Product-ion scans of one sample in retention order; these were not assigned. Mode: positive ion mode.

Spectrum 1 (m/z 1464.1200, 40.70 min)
strong (>30%): 692.5690 717.5972 718.5652 732.5790 746.5716 747.6060 772.5764
medium (5-30%): 690.5796 691.6050 706.6138 716.5851 731.7783 748.6024 758.5726 760.6060 761.6878 773.5822 774.6223 786.6172 929.6969 955.7128 1405.0568
weak (<5%): 705.6005 720.4796 730.5676 759.8000 762.6951 777.7802 787.6202 875.6764 900.7269 901.7478 930.7325 931.6427 942.6661

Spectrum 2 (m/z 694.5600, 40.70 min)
strong (>30%): 184.0723
medium (5-30%): 185.0759 186.0767

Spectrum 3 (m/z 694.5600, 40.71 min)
strong (>30%): 184.0139 185.0083
medium (5-30%): 186.0248 638.4402
weak (<5%): 637.4223

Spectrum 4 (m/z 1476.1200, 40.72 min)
strong (>30%): 692.5795 784.6180
medium (5-30%): 690.6631 691.5834 706.5781 716.6626 717.6564 718.6138 730.6860 758.5882 759.6682 760.6003 772.6344 785.6790 786.6274 798.5895 967.6973 1417.1541
weak (<5%): 693.5858 704.6569 746.7312 773.5865 783.7046 799.6931 875.7375 941.6473 956.7539

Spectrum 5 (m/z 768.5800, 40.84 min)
strong (>30%): 184.0187 627.5391 709.4839
medium (5-30%): 184.9976 186.0221 527.3400 585.5012 625.5591 626.6059
weak (<5%): 526.4177 528.3486

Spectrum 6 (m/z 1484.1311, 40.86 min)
strong (>30%): 692.5771 792.6042
medium (5-30%): 706.5870 717.6035 718.5652 766.5770 767.6373 793.5824 794.6470 806.6075 875.7209 975.7670 1425.0913
weak (<5%): 690.5837 691.5664 716.5575 768.6129 780.6880 791.7284

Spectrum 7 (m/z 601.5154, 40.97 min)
strong (>30%): 263.1835 265.2144 319.2270 601.5082
medium (5-30%): 135.0427 149.0812 163.0797 175.1163 245.1778 247.1955 321.2518 527.5020 545.4406
weak (<5%): 133.0332 137.0994 145.0704 147.0742 151.0603 153.1491 161.0857 165.1419 177.0966 189.1245 191.1266 199.1594 203.1219 235.1873 249.1743 301.2022 313.3162 314.3120 315.2777 339.2768 345.3285 509.5685 583.4786

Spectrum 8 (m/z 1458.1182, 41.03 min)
strong (>30%): 692.5623 766.5892
medium (5-30%): 706.5928 780.6263 949.6454
weak (<5%): 691.6992 693.1875 716.5715 742.5737 767.5919 768.6420 875.6290 1399.0526

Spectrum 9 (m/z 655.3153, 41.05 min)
strong (>30%): 281.2011 638.1825
medium (5-30%): 263.2092 339.9738 509.4904 531.4671 599.3679
weak (<5%): 341.3224 369.3868 371.3148 598.3436 636.6628 638.8555

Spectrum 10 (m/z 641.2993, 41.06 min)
strong (>30%): 267.2087 585.4080 624.1302
medium (5-30%): 339.9859 529.3611
weak (<5%): 570.4798 584.5253 622.6795

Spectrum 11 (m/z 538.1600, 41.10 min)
strong (>30%): 149.0440 281.0497 283.0468 299.0602 300.0605 301.0571 346.9723
medium (5-30%): 91.0571 150.0430 151.0407 167.0546 169.0518 221.0831 223.0655 225.0435 227.0375 239.0936 264.2682 265.2701 282.0500 328.9623 344.9741 345.9753 359.0266 361.0243 417.0319
weak (<5%): 168.0530 222.0806 226.0418 241.0901 285.0279 326.9924 327.9657 343.0152 360.0277 416.0289

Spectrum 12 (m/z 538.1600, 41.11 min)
strong (>30%): 505.1145 521.1188
medium (5-30%): 281.0364 282.0200 283.0172 520.2981
weak (<5%): 504.1467 519.5278 521.7277

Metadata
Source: Homo sapiens
Acquired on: LTQ Orbitrap Velos
Preparation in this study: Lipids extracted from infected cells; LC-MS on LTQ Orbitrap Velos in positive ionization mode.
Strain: 2B4
Dose: MOI 5
Time: 72 h post-infection
Treatment: icSARS-CoV infection
Method: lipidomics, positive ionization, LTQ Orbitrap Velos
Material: cells
Title: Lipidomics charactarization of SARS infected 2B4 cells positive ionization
